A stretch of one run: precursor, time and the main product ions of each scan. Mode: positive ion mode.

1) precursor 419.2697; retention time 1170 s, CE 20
strong (>30%): 419.271
weak (<5%): 52.998 57.070 76.080 81.961 122.958 126.065 194.202 248.194 341.081

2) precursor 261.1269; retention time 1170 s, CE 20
strong (>30%): 261.125
medium (5-30%): 58.075 220.159
weak (<5%): 41.041 53.010 73.935 73.989 164.068 214.851 258.217

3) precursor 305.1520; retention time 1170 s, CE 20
strong (>30%): 212.235 305.151
medium (5-30%): 57.069 58.063 71.068 164.080
weak (<5%): 47.347 52.901 70.981 71.119

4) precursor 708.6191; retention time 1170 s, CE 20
strong (>30%): 46.065
medium (5-30%): 47.068 61.037 147.114 167.096 277.209 342.210 425.205 495.264 673.419

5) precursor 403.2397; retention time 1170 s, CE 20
strong (>30%): 403.238
medium (5-30%): 134.094 283.256 322.141 360.316
weak (<5%): 63.928 100.972 137.834 203.847 204.222

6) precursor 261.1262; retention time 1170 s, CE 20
strong (>30%): 261.126
medium (5-30%): 84.043 137.849 156.177 160.847 167.016 170.920 199.988 202.776 246.124

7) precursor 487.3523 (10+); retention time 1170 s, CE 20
strong (>30%): 46.065 424.392 442.400 487.351
medium (5-30%): 45.044 75.025 129.982 158.133 159.133 425.394

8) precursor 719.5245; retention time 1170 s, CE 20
strong (>30%): 59.060 278.093 349.191 349.235 350.233 351.211 353.226 717.517 717.566 717.599

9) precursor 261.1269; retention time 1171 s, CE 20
strong (>30%): 261.126
medium (5-30%): 66.951 90.975 163.127
weak (<5%): 54.034 59.016 222.270 235.875 258.065

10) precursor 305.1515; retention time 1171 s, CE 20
strong (>30%): 305.151
medium (5-30%): 40.960 57.068 58.066 213.238
weak (<5%): 47.345 56.131 57.734 82.666 97.239

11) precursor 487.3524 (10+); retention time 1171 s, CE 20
strong (>30%): 46.064 424.390 487.353
medium (5-30%): 62.058 234.059 425.394 426.364 442.404 443.407 489.357

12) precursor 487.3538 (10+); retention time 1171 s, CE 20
strong (>30%): 46.064 424.389 425.392 442.403 443.405 487.352
medium (5-30%): 56.912 75.025 158.133 426.394

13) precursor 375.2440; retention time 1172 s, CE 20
strong (>30%): 375.244
weak (<5%): 45.034 55.017 74.959 135.116 299.082 346.210

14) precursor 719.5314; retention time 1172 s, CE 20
strong (>30%): 59.061 349.230 351.210 717.512 717.569 719.526
medium (5-30%): 195.097 215.088 369.343 548.849

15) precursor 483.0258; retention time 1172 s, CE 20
strong (>30%): 40.960 45.034 60.042 133.084 164.926 172.112 206.884 283.169 481.358 483.026

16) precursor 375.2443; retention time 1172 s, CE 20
strong (>30%): 375.244
weak (<5%): 45.038 60.041 219.059 249.102 255.224 324.208

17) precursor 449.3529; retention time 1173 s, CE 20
strong (>30%): 449.354
medium (5-30%): 337.222 375.247
weak (<5%): 106.932 119.992 143.919 149.155 216.811 220.264 235.928

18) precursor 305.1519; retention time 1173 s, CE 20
strong (>30%): 58.064 212.234 305.151
medium (5-30%): 91.052 152.029
weak (<5%): 42.832 43.234 45.741 49.810 67.021

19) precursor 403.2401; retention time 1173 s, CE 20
strong (>30%): 403.239
medium (5-30%): 284.263
weak (<5%): 79.112 114.025 143.000 192.084 196.106 223.899 259.780 360.315

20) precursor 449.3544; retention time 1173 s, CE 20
strong (>30%): 449.354
medium (5-30%): 173.075 303.205 381.291
weak (<5%): 62.084 126.147 132.901 218.239 308.223 366.091

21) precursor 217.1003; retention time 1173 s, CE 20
strong (>30%): 88.088 95.108 116.944 131.167 179.152 179.908 183.078

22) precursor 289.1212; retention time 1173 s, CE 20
strong (>30%): 289.122
medium (5-30%): 62.969 65.998 78.903 184.935 244.230

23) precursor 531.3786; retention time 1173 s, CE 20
strong (>30%): 531.382
medium (5-30%): 56.056 329.238 336.267 345.165 464.384 477.050 529.443
weak (<5%): 124.977 136.860

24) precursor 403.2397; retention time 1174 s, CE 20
strong (>30%): 403.239
medium (5-30%): 43.054 324.155
weak (<5%): 77.976 127.166 131.052 131.873 145.034 169.107 228.917

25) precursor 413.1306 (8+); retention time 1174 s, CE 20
strong (>30%): 142.935 415.300
medium (5-30%): 45.033 46.064 57.070 91.051 116.051 128.144 311.254 415.180

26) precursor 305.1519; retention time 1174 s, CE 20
strong (>30%): 305.154
medium (5-30%): 58.064 91.051 191.037 212.234
weak (<5%): 50.138 53.233 62.488 67.314 70.653

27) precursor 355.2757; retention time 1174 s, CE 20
strong (>30%): 45.032 355.277
medium (5-30%): 87.867 107.075 170.906 191.109 224.746 271.771 296.289

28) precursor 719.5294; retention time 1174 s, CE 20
strong (>30%): 349.227 350.236 351.208 353.222 495.255 717.516 717.569
medium (5-30%): 60.062 248.129 593.443

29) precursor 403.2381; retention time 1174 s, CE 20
strong (>30%): 403.241
medium (5-30%): 57.075 59.993 67.053 283.264 323.132 362.907 386.199
weak (<5%): 41.065 46.016

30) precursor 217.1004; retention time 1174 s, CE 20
strong (>30%): 217.103
medium (5-30%): 148.907 181.987 198.143 201.913 206.947

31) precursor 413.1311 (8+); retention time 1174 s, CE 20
strong (>30%): 45.033 46.063 109.099 142.936
medium (5-30%): 145.101 273.218 301.134 320.256 415.036 415.297

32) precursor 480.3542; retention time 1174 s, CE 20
strong (>30%): 164.918 195.036 283.173 323.169 403.062 413.130 421.348 425.229
medium (5-30%): 344.989 480.353

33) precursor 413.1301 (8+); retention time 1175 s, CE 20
strong (>30%): 74.095 121.062 142.936 271.152
medium (5-30%): 150.976 202.130 212.959 234.951 398.285 415.036

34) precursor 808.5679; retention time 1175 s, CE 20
strong (>30%): 146.980 184.072 808.570
medium (5-30%): 86.094 370.345 453.658 464.386 613.414 625.507 750.493

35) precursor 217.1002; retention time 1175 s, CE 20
strong (>30%): 53.893 66.039 98.133 150.868 155.110 193.918 199.193

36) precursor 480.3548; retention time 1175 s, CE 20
strong (>30%): 40.960 40.974 43.060 71.085 153.048 164.920 265.048 403.075 478.361 480.358

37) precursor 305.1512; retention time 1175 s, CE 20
strong (>30%): 58.065 91.052 212.232 305.151
medium (5-30%): 41.037 58.661 149.263
weak (<5%): 43.121 53.230

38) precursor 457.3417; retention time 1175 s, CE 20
strong (>30%): 457.341
medium (5-30%): 45.033 46.063 321.211 441.315
weak (<5%): 79.903 101.918 151.111 161.010 188.062

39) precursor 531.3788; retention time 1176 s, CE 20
strong (>30%): 531.380
medium (5-30%): 68.058 283.254 464.383 529.396
weak (<5%): 60.040 81.116 433.151 447.277 466.163

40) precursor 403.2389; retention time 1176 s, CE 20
strong (>30%): 403.238
medium (5-30%): 43.053 91.052 155.026 168.095 240.262 297.119 303.148 358.301
weak (<5%): 255.092

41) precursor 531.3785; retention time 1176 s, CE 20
strong (>30%): 531.379
medium (5-30%): 57.069 313.282 407.357 408.781 464.383
weak (<5%): 52.943 59.041 87.997 90.862

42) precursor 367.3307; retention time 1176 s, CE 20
strong (>30%): 41.054 70.073 107.085 133.100 159.114 213.159 233.220 247.236 367.331
medium (5-30%): 69.951

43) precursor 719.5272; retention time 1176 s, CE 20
strong (>30%): 59.059 349.190 349.228 350.237 351.211 717.508 717.568 719.530
medium (5-30%): 121.109 280.104

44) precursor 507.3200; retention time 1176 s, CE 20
strong (>30%): 507.320
medium (5-30%): 155.065 287.139 313.268 435.223
weak (<5%): 124.079 148.909 185.810 216.238 227.118

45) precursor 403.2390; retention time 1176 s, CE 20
strong (>30%): 403.239
medium (5-30%): 41.047 70.064 148.993 184.111 245.105 283.262 322.143 358.294 360.319

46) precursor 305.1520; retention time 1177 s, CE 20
strong (>30%): 58.063 305.151
medium (5-30%): 46.064 108.112 212.229 229.001
weak (<5%): 69.674 176.319 197.507 208.737

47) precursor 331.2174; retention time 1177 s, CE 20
strong (>30%): 42.034 331.217
medium (5-30%): 46.977 88.990 94.034 108.055 116.060 241.271 259.076 273.201

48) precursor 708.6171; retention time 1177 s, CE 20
strong (>30%): 46.064 369.343
medium (5-30%): 109.098 129.987 179.143 295.220 370.356 495.255 706.567 708.615

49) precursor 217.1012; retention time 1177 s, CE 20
strong (>30%): 42.032
medium (5-30%): 63.061 99.938 100.053 126.840 158.096 211.165

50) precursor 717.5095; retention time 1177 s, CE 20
strong (>30%): 349.227 717.513
medium (5-30%): 67.051 349.199 350.232 351.206 381.270 619.458 631.467 701.538

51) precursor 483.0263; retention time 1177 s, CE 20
strong (>30%): 40.961 60.044 133.103 177.105 250.954 344.989 403.068 413.126
medium (5-30%): 235.031 479.515

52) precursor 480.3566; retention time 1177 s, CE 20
strong (>30%): 57.069 133.084 142.942 164.917 175.108 309.201 344.993 366.262 403.076 433.331

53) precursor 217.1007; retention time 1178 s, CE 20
strong (>30%): 161.867 174.907 179.060

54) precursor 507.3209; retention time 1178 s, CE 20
strong (>30%): 507.320
medium (5-30%): 139.035 155.065 211.039 225.976 243.116 256.261 339.874 421.209 424.396

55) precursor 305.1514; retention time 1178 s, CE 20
strong (>30%): 58.062 91.051 172.325 212.232
medium (5-30%): 159.581 181.923 209.979

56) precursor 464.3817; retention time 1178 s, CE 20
strong (>30%): 464.382
weak (<5%): 112.048 245.061 250.151 259.787 294.168 300.741 343.257

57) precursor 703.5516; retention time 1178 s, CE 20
strong (>30%): 333.199 335.214 701.537 703.551
medium (5-30%): 334.203 336.217
weak (<5%): 147.115 173.131 215.173 337.222

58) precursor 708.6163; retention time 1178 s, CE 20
strong (>30%): 46.064 369.347
medium (5-30%): 121.099 161.128 257.222 294.208 295.222 337.211 706.964 708.614

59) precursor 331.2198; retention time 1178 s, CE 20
strong (>30%): 240.266 331.221
medium (5-30%): 43.054 164.181 168.915 308.770

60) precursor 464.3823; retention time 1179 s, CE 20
strong (>30%): 464.382
weak (<5%): 74.096 135.040 156.080 243.121 269.108 311.790 357.145 448.296 462.469

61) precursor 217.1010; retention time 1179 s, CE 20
strong (>30%): 57.069 107.062 193.999 217.102
medium (5-30%): 104.918 127.084 146.099

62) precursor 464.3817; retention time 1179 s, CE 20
strong (>30%): 464.382
weak (<5%): 83.009 260.241 266.090 270.242 284.165 301.178 329.052 385.284 400.979

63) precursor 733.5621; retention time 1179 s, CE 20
strong (>30%): 184.072 365.225 733.563
medium (5-30%): 151.150 195.095 233.112 363.207 366.224 375.244 505.305

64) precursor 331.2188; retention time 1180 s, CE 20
strong (>30%): 58.063 91.054 240.267 247.083 331.220
medium (5-30%): 67.064 110.998 136.129 178.140 178.933

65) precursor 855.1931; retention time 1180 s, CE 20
strong (>30%): 855.191
medium (5-30%): 223.058 268.972 283.259 333.196 429.078 464.388 606.105 853.677
weak (<5%): 778.330

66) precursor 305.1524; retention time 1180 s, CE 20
strong (>30%): 58.064 305.152
medium (5-30%): 40.965 42.033 56.059 91.053 212.236 213.240
weak (<5%): 44.739 47.452

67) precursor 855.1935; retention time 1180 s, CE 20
strong (>30%): 855.192
medium (5-30%): 193.192 283.048 308.157 357.048 551.495 605.491 852.544 853.645 853.668

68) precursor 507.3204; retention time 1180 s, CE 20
strong (>30%): 507.321
medium (5-30%): 230.108 372.160 381.181 382.095 435.213 491.460
weak (<5%): 98.001 111.074 179.018

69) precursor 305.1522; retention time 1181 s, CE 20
strong (>30%): 44.048 58.064 213.238 305.153
medium (5-30%): 42.840 51.809 60.744 81.758 87.290 212.235

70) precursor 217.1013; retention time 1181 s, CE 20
strong (>30%): 43.053 158.004 217.105
medium (5-30%): 94.014 135.139

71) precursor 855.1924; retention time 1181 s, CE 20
strong (>30%): 855.193
medium (5-30%): 300.232 309.087 361.164 506.097 723.488 810.641 850.548 853.356 853.520

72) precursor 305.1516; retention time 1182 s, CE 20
strong (>30%): 58.065 305.154
medium (5-30%): 41.038 63.022 91.055 212.235
weak (<5%): 42.144 46.352 62.951 66.220

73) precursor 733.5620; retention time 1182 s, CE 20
strong (>30%): 184.071 365.223 733.563
medium (5-30%): 107.085 366.226 369.342 579.427 641.909 663.325 731.556

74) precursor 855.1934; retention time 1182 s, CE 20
strong (>30%): 855.192
medium (5-30%): 57.069 173.074 268.998 328.960 355.060 562.680 775.405 833.574
weak (<5%): 190.089

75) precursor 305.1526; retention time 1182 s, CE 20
strong (>30%): 58.065 212.230 305.152
medium (5-30%): 41.453 42.034 45.094 57.068 58.694 91.052 276.136

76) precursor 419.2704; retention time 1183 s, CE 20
strong (>30%): 419.271
weak (<5%): 52.999 83.010 111.040 128.052 144.939 327.892 333.161 359.213 374.293

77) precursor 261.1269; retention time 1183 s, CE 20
strong (>30%): 46.065 261.124
medium (5-30%): 60.089 96.892 103.937 209.178 214.835 220.754

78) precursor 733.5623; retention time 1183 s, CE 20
strong (>30%): 365.222 733.560
medium (5-30%): 43.054 184.074 185.072 291.192 320.245 363.237 688.564 731.599

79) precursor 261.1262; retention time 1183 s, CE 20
strong (>30%): 261.126
medium (5-30%): 176.094
weak (<5%): 84.880 92.900 94.020 95.013 98.062 174.189 184.087 208.088

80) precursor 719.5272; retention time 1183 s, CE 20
strong (>30%): 60.063 349.226 351.208 717.517 717.568 719.531
medium (5-30%): 40.960 287.270 351.259 495.254

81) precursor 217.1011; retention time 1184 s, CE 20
strong (>30%): 200.197
medium (5-30%): 142.160 173.194 195.251 211.146

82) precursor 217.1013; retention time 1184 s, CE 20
strong (>30%): 44.998 93.944 110.150 124.079 162.141 182.946 201.110

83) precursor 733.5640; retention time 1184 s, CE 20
strong (>30%): 365.226 733.566
medium (5-30%): 72.084 141.087 161.130 184.068 349.191 354.312 364.214 366.229

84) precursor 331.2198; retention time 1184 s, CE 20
strong (>30%): 331.221
medium (5-30%): 46.064 61.068 86.087 110.892 162.145 182.938 184.887 240.265 318.315

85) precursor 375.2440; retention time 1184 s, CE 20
strong (>30%): 375.245
weak (<5%): 46.063 111.902 250.078 331.174

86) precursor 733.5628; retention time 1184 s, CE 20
strong (>30%): 365.224 733.562
medium (5-30%): 72.079 223.199 312.292 333.202 366.224 549.413 619.498 731.539

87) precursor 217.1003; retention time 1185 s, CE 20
strong (>30%): 217.103
medium (5-30%): 63.963 67.048 79.966 88.036 114.092 139.864 169.180 172.996 178.830

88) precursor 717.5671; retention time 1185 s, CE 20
strong (>30%): 349.229
medium (5-30%): 125.095 161.128 220.212 349.193 350.233 351.209 531.992 563.433 717.569

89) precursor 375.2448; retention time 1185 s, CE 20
strong (>30%): 375.244
weak (<5%): 268.093 358.160

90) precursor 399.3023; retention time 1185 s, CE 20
strong (>30%): 46.065 399.299
medium (5-30%): 47.067 240.098 297.271 310.157 320.122 338.334 339.340 383.206

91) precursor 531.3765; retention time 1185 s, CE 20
strong (>30%): 342.102 531.381
medium (5-30%): 43.973 46.064 357.196 425.393 451.846 464.333 464.383 515.357

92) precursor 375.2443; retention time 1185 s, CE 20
strong (>30%): 375.245
weak (<5%): 46.064 249.105 273.105 290.146

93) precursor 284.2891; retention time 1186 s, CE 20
strong (>30%): 284.289
medium (5-30%): 45.033 57.069 100.072 116.111
weak (<5%): 40.751 42.439 47.130 73.565 75.562

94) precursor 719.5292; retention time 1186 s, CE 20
strong (>30%): 57.068 349.231 350.234 351.207 717.511 717.531 717.568 719.526
medium (5-30%): 40.963 352.209

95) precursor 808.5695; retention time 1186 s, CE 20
strong (>30%): 146.979 184.071 808.570
medium (5-30%): 478.326 603.526 625.506 642.461 749.491 780.546 806.552

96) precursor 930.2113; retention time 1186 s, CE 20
strong (>30%): 930.211
medium (5-30%): 195.136 285.043 579.522 637.472 738.999 781.554 801.519 925.853 928.706

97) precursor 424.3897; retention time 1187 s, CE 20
strong (>30%): 424.388
medium (5-30%): 41.037 311.247
weak (<5%): 52.937 101.918 106.102 110.945 118.089 138.115 169.880

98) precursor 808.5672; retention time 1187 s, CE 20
strong (>30%): 146.981 184.072 806.555 808.568
medium (5-30%): 163.010 317.204 490.227 625.501 626.507 806.621

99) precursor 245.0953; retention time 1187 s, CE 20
strong (>30%): 44.056 58.065 70.064
medium (5-30%): 50.121 59.831 61.776 68.962 81.349 82.975 92.161

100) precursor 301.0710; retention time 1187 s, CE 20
strong (>30%): 127.052 255.157 256.259
medium (5-30%): 40.144 44.503 44.821 45.009 47.622 49.270 68.472

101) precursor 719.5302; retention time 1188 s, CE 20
strong (>30%): 349.193 717.521 717.569 719.535
medium (5-30%): 59.059 281.133 349.227 351.208 352.216 353.227

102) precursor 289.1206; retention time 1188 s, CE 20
strong (>30%): 289.121
medium (5-30%): 85.023 230.139 242.245
weak (<5%): 126.018 137.875 159.081 169.835 170.032 176.127

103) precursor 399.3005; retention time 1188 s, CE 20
strong (>30%): 46.065 399.302
medium (5-30%): 114.089 121.062 139.110 297.274 320.123 342.202
weak (<5%): 83.109 314.280

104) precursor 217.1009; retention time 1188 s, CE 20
strong (>30%): 98.929 217.103
medium (5-30%): 43.915 43.933 158.042

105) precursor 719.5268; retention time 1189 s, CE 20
strong (>30%): 349.230 350.230 351.208 352.209 353.219 717.566 719.526
medium (5-30%): 59.058 717.509 717.533

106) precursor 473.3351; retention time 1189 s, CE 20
strong (>30%): 41.038 128.137 315.152 358.346 358.971 473.334
medium (5-30%): 132.000 270.968 413.254 451.516

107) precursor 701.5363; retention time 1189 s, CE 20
strong (>30%): 333.198 335.214 701.537
medium (5-30%): 334.202 336.217
weak (<5%): 160.117 179.179 207.096 259.237 315.191

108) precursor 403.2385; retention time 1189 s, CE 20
strong (>30%): 403.239
medium (5-30%): 129.985 339.349 358.359
weak (<5%): 42.950 48.999 95.069 145.963 216.226 250.258

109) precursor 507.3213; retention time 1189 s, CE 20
strong (>30%): 507.322
medium (5-30%): 46.066 62.981 243.118
weak (<5%): 50.989 91.090 111.930 125.076 139.845 144.897

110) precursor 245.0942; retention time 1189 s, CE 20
strong (>30%): 57.070 72.083 133.100 245.095
medium (5-30%): 41.987 156.995 191.192 220.250 227.171

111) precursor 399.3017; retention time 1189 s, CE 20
strong (>30%): 46.064 399.304
medium (5-30%): 46.072 47.068 121.064 182.094 256.123 321.311 339.352
weak (<5%): 40.991

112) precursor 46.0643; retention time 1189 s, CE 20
strong (>30%): 40.239

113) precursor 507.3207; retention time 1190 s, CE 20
strong (>30%): 507.320
medium (5-30%): 46.063 62.984 156.068 243.058 331.071 422.215 435.233 448.342 461.047

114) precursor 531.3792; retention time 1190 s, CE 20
strong (>30%): 531.378
medium (5-30%): 269.206 352.226 394.237 465.383
weak (<5%): 110.099 133.099 180.231 213.942 259.846

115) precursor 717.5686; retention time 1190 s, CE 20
strong (>30%): 349.192 349.230 717.565
medium (5-30%): 60.044 184.074 205.079 213.110 241.995 247.236 333.204

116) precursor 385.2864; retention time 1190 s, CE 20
strong (>30%): 55.053 385.288
medium (5-30%): 42.018 62.981 83.052 103.039 113.864 125.865 128.887 287.361

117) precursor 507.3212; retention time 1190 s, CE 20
strong (>30%): 507.322
medium (5-30%): 178.020 344.228 381.184 421.213 449.354 505.334
weak (<5%): 92.007 102.050 366.795

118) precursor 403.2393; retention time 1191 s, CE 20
strong (>30%): 403.240
medium (5-30%): 178.016 262.132 305.105
weak (<5%): 70.950 120.034 182.114 238.121 244.169 258.864

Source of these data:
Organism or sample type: Homo sapiens
MS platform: Bruker TIMS tof MS
Preparation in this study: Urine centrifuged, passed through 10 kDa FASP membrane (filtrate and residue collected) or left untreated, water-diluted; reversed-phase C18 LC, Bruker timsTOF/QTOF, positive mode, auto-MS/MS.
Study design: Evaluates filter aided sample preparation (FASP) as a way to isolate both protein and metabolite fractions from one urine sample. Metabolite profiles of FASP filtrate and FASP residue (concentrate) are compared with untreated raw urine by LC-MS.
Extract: untreated raw urine
Material: urine
Sample: chromatography: Reversed phase; Bruker Intensity Solo 1.8 C18-2 (2.1 × 100 mm 1.8 μm 90 Å); sample source: Urine
Study: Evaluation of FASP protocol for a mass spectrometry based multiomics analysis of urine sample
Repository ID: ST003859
